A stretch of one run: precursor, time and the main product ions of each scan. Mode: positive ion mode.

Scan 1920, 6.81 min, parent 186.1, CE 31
{170.0, 100}
{167.1, 67}
{169.2, 54}
{110.1, 41}
{168.3, 28}
{142.9, 23}
{139.1, 17}
{157.0, 17}
{120.1, 13}
{95.0, 12}
{104.1, 9}
{123.1, 8}
{77.1, 7}
{140.1, 7}
{151.1, 7}
{153.0, 6}
{111.1, 5}
{141.1, 5}
{144.0, 5}
{158.1, 4}
{138.2, 4}
{97.2, 4}
{149.2, 4}
{154.0, 4}
{125.2, 4}
{146.0, 3}

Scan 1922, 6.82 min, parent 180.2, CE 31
{134.1, 100}
{133.1, 68}
{163.1, 61}
{162.0, 33}
{135.1, 26}
{151.0, 19}
{152.0, 18}
{148.1, 10}
{161.0, 8}
{132.2, 5}
{153.0, 5}
{149.0, 3}

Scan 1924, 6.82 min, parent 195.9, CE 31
{163.9, 100}
{178.0, 4}

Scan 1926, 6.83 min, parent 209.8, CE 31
{177.9, 100}
{164.1, 7}
{163.1, 6}
{167.1, 5}
{139.0, 5}
{191.2, 3}

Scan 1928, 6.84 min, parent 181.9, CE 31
{134.1, 100}
{133.2, 52}
{135.1, 47}
{149.0, 36}
{164.0, 18}
{163.2, 13}
{136.2, 6}
{150.0, 5}
{154.1, 5}
{153.2, 4}

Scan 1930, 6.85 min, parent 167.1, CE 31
{120.1, 100}
{149.1, 80}
{135.0, 67}
{121.2, 53}
{139.1, 29}
{123.1, 18}
{150.0, 13}
{148.2, 12}
{138.1, 11}
{125.2, 10}
{107.2, 9}
{105.1, 8}
{140.2, 5}
{122.2, 5}
{124.1, 4}
{109.3, 4}
{131.1, 3}

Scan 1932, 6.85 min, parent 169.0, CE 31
{151.1, 100}
{141.1, 55}
{150.2, 21}
{123.1, 19}
{137.1, 8}
{107.1, 7}
{109.1, 7}
{152.1, 6}
{140.1, 5}

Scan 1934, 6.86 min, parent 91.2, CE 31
{73.1, 100}

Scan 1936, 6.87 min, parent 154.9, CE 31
{137.0, 100}
{123.1, 78}
{136.0, 53}
{109.1, 37}
{93.1, 22}
{95.2, 14}
{110.1, 13}
{127.1, 12}
{113.1, 8}
{126.1, 6}
{108.3, 6}
{111.2, 6}
{97.2, 5}
{138.1, 5}
{112.1, 4}
{81.1, 4}
{99.1, 4}
{141.1, 3}

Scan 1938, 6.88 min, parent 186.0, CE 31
{170.0, 100}
{167.1, 56}
{169.1, 44}
{110.1, 36}
{168.3, 24}
{143.1, 19}
{120.1, 13}
{157.1, 12}
{139.1, 10}
{104.1, 9}
{95.1, 9}
{123.1, 9}
{111.2, 6}
{158.1, 6}
{77.1, 6}
{151.1, 6}
{140.2, 5}
{153.0, 5}
{141.1, 4}
{125.2, 4}
{149.2, 3}
{142.3, 3}

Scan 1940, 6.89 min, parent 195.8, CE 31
{164.0, 100}
{162.9, 12}
{178.1, 11}
{177.1, 8}
{151.1, 4}
{167.0, 4}
{149.1, 3}
{152.0, 3}

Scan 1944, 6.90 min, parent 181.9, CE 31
{134.1, 100}
{133.1, 46}
{135.1, 44}
{164.0, 27}
{149.0, 22}
{163.2, 14}
{136.1, 6}
{153.1, 4}
{154.0, 4}
{150.1, 4}

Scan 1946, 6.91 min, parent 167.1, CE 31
{120.1, 100}
{149.1, 77}
{121.1, 56}
{135.0, 32}
{139.1, 31}
{123.1, 16}
{150.1, 15}
{148.2, 13}
{138.2, 11}
{107.1, 10}
{105.2, 8}
{125.2, 8}
{136.1, 5}
{95.2, 4}
{140.1, 4}
{109.2, 4}
{131.2, 3}
{122.1, 3}

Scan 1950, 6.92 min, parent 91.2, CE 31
{73.2, 100}
{72.5, 6}

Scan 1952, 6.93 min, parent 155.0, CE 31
{137.0, 100}
{109.1, 38}
{136.0, 35}
{123.0, 34}
{93.2, 20}
{110.1, 14}
{95.2, 14}
{127.1, 13}
{126.1, 7}
{113.1, 7}
{108.2, 6}
{111.1, 5}
{99.1, 5}
{97.2, 4}
{119.0, 4}
{138.1, 4}
{81.2, 4}
{85.1, 3}

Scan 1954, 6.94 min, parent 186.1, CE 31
{170.0, 100}
{167.1, 56}
{169.2, 45}
{110.2, 34}
{168.3, 23}
{142.9, 20}
{139.1, 15}
{104.1, 13}
{157.1, 12}
{120.1, 12}
{95.1, 10}
{123.1, 10}
{140.1, 8}
{151.1, 7}
{77.1, 6}
{141.0, 5}
{111.2, 5}
{149.1, 5}
{153.1, 4}
{146.0, 4}
{158.2, 4}
{125.0, 4}
{138.1, 3}

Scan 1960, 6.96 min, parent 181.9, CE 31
{134.1, 100}
{133.1, 47}
{135.1, 45}
{164.0, 41}
{163.2, 17}
{149.0, 10}
{136.1, 6}
{153.1, 4}
{154.1, 3}
{160.9, 3}

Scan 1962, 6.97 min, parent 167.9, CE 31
{150.0, 100}
{149.2, 42}
{121.1, 25}
{139.1, 16}
{140.2, 16}
{151.1, 14}
{123.1, 10}
{122.1, 9}
{107.1, 8}
{125.2, 7}
{135.1, 5}
{105.1, 4}

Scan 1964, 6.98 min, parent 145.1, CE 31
{127.0, 100}
{85.1, 26}
{99.1, 26}
{102.1, 16}
{126.1, 7}
{103.1, 4}
{98.1, 4}

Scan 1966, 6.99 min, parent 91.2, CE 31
{73.1, 100}

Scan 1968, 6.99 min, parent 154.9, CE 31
{137.0, 100}
{136.0, 83}
{109.1, 41}
{93.1, 19}
{123.0, 19}
{110.2, 14}
{95.1, 12}
{127.1, 12}
{108.1, 8}
{126.1, 8}
{111.1, 7}
{113.1, 5}
{138.2, 5}
{97.2, 5}
{81.1, 5}
{99.1, 4}
{122.1, 4}
{112.1, 4}

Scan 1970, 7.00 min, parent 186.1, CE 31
{170.0, 100}
{167.1, 49}
{169.1, 41}
{110.1, 30}
{168.2, 24}
{142.9, 22}
{139.1, 12}
{120.0, 12}
{104.0, 12}
{157.1, 10}
{95.0, 9}
{123.1, 9}
{151.1, 6}
{77.1, 6}
{125.1, 5}
{140.0, 4}
{149.2, 4}
{153.0, 4}
{146.0, 4}
{158.1, 4}
{111.2, 3}
{144.0, 3}
{141.1, 3}
{138.1, 3}

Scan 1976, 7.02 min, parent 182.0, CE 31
{134.1, 100}
{164.0, 66}
{133.1, 51}
{135.1, 46}
{163.3, 22}
{136.1, 7}
{149.1, 4}
{154.1, 4}
{162.0, 3}
{165.0, 3}

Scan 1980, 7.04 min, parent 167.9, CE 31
{150.0, 100}
{149.1, 56}
{121.1, 31}
{139.0, 25}
{151.2, 17}
{140.1, 15}
{123.1, 14}
{125.1, 11}
{122.1, 10}
{107.2, 7}
{126.2, 5}
{105.2, 4}
{109.2, 4}
{111.2, 4}
{120.3, 4}
{135.0, 3}
{131.2, 3}

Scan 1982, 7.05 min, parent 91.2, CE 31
{73.0, 100}

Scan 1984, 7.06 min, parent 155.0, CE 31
{137.1, 100}
{136.0, 45}
{109.1, 37}
{93.1, 21}
{95.0, 14}
{110.1, 11}
{127.1, 10}
{126.1, 9}
{113.2, 8}
{123.1, 7}
{138.2, 6}
{111.1, 6}
{97.2, 6}
{99.2, 5}
{108.1, 5}
{81.2, 3}

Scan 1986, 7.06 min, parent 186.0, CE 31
{170.0, 100}
{167.1, 43}
{169.1, 38}
{110.1, 25}
{142.9, 20}
{168.2, 15}
{120.1, 13}
{139.1, 11}
{157.0, 11}
{95.1, 10}
{104.1, 10}
{123.2, 6}
{77.1, 5}
{151.2, 4}
{140.1, 4}
{111.1, 4}
{146.0, 4}
{149.2, 4}
{158.1, 4}
{153.1, 3}
{150.6, 3}

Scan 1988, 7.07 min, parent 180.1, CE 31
{163.0, 100}
{162.0, 93}
{133.1, 85}
{134.1, 79}
{151.0, 61}
{161.2, 33}
{135.1, 31}
{152.1, 22}
{147.0, 12}
{132.2, 8}
{105.1, 5}
{137.1, 5}
{148.1, 4}
{123.2, 4}
{145.0, 4}

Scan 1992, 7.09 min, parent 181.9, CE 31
{134.2, 100}
{163.9, 79}
{133.1, 47}
{135.1, 46}
{163.2, 15}
{136.2, 5}
{162.1, 4}
{154.2, 4}

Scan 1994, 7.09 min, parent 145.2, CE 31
{127.0, 100}
{85.1, 30}
{99.1, 27}
{101.9, 18}
{103.2, 4}
{98.1, 4}

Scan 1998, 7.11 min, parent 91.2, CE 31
{73.1, 100}

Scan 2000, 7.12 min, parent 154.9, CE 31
{137.0, 100}
{136.0, 67}
{109.1, 38}
{93.1, 20}
{95.1, 12}
{127.1, 12}
{110.1, 11}
{126.1, 7}
{97.1, 6}
{138.1, 5}
{111.0, 5}
{113.2, 5}
{108.2, 4}
{99.2, 4}
{123.0, 3}
{119.1, 3}

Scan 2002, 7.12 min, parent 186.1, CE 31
{170.0, 100}
{169.0, 39}
{167.0, 38}
{110.1, 23}
{168.2, 19}
{142.9, 19}
{120.1, 12}
{104.1, 11}
{139.1, 10}
{123.2, 9}
{95.0, 9}
{157.1, 7}
{77.1, 6}
{140.1, 5}
{151.1, 5}
{149.2, 4}
{158.2, 4}
{141.1, 4}
{145.9, 3}

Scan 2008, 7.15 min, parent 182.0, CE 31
{134.1, 100}
{163.9, 83}
{133.1, 41}
{135.1, 36}
{163.3, 17}
{136.1, 6}
{154.2, 4}
{153.1, 3}
{162.0, 3}

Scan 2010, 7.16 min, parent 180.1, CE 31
{163.1, 100}
{133.1, 88}
{134.1, 86}
{162.0, 82}
{151.0, 55}
{135.2, 28}
{152.1, 27}
{161.2, 26}
{146.8, 12}
{132.1, 8}
{123.2, 7}
{105.1, 7}
{148.0, 5}
{137.1, 5}
{145.2, 4}
{153.1, 3}
{138.1, 3}

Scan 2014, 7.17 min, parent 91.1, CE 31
{73.1, 100}

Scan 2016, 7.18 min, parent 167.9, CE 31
{150.0, 100}
{149.1, 60}
{121.1, 44}
{139.2, 29}
{140.2, 25}
{123.1, 20}
{151.2, 19}
{125.2, 14}
{122.1, 13}
{107.1, 10}
{105.1, 8}
{109.2, 6}
{120.3, 6}
{126.2, 5}
{97.2, 5}
{111.0, 4}
{95.2, 4}
{108.4, 4}

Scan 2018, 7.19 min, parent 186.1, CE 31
{170.0, 100}
{169.1, 46}
{167.1, 39}
{110.1, 23}
{143.1, 18}
{168.2, 17}
{120.0, 14}
{139.1, 12}
{95.1, 10}
{157.1, 9}
{104.1, 9}
{123.2, 8}
{77.1, 7}
{151.1, 5}
{140.1, 4}
{146.0, 4}
{158.3, 4}
{153.1, 3}

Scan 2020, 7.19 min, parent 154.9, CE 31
{136.0, 100}
{137.1, 94}
{109.1, 36}
{93.1, 21}
{127.2, 14}
{110.1, 13}
{95.1, 10}
{126.2, 9}
{97.2, 7}
{113.2, 7}
{99.1, 6}
{108.1, 6}
{81.2, 6}
{111.2, 5}
{138.1, 5}
{119.2, 3}
{123.1, 3}
{122.0, 3}
{112.2, 3}

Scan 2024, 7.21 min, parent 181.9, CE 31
{134.1, 100}
{164.0, 73}
{133.2, 50}
{135.1, 44}
{163.3, 20}
{136.1, 6}
{162.1, 3}

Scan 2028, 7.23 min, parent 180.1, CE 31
{163.1, 100}
{133.1, 68}
{134.1, 67}
{162.0, 65}
{151.0, 44}
{161.1, 24}
{135.2, 20}
{152.2, 17}
{132.2, 9}
{105.1, 6}
{147.0, 5}
{179.8, 5}
{145.1, 4}
{148.1, 4}
{137.1, 4}
{123.0, 4}
{165.2, 3}

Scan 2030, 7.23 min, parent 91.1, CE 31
{73.1, 100}

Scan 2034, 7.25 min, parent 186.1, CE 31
{170.1, 100}
{169.1, 33}
{167.1, 33}
{110.1, 20}
{142.9, 19}
{168.2, 17}
{120.0, 12}
{95.0, 10}
{104.1, 10}
{157.1, 8}
{123.2, 7}
{139.1, 7}
{77.1, 6}
{151.2, 5}
{140.1, 4}
{146.0, 3}

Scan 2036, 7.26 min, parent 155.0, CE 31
{137.1, 100}
{136.0, 79}
{109.1, 47}
{93.1, 20}
{95.2, 15}
{110.1, 13}
{127.1, 12}
{126.2, 8}
{113.1, 7}
{111.1, 7}
{108.1, 6}
{138.1, 6}
{97.0, 6}
{99.2, 5}
{81.1, 4}
{112.1, 4}

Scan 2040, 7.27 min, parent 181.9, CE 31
{134.1, 100}
{164.0, 92}
{133.2, 57}
{135.1, 44}
{163.3, 23}
{136.1, 7}
{154.1, 4}
{162.0, 3}
{165.1, 3}

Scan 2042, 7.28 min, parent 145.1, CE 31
{127.1, 100}
{85.1, 38}
{99.1, 26}
{102.1, 17}
{126.2, 8}
{98.2, 6}
{103.2, 5}

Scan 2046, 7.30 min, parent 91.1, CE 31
{73.1, 100}

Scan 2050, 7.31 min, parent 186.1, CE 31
{170.0, 100}
{167.1, 50}
{169.0, 47}
{110.0, 29}
{168.1, 19}
{143.0, 19}
{120.0, 14}
{139.1, 13}
{104.1, 11}
{95.1, 10}
{157.1, 9}
{123.1, 9}
{77.1, 7}
{151.1, 6}
{140.1, 6}
{111.2, 4}
{138.3, 4}
{149.1, 4}
{153.1, 3}

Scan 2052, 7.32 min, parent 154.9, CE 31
{137.0, 100}
{136.0, 91}
{109.1, 37}
{93.1, 22}
{95.1, 12}
{110.1, 11}
{127.1, 11}
{126.1, 9}
{113.2, 7}
{99.2, 6}
{108.2, 6}
{111.1, 6}
{81.2, 5}
{97.2, 5}
{138.1, 5}
{112.1, 4}
{123.1, 3}

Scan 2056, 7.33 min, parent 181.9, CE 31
{134.1, 100}
{164.0, 77}
{133.2, 52}
{135.1, 43}
{163.3, 19}
{136.1, 5}
{162.0, 4}
{153.1, 4}
{154.1, 4}

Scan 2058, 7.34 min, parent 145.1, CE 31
{127.1, 100}
{85.1, 42}
{99.1, 26}
{102.0, 15}
{126.2, 8}
{98.2, 5}
{103.1, 4}

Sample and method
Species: Rattus norvegicus
Acquired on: Thermo Q Exactive Orbitrap
Study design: Study of cerebral metabolite pools in rat brain after acute cocaine injection and after withdrawal following repeated cocaine, compared with controls.
Material: brain tissue
Method: positive mode, reversed phase C18-PFP
Sample: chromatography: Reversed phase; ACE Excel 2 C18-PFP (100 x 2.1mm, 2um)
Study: Cocaine administration and withdrawal
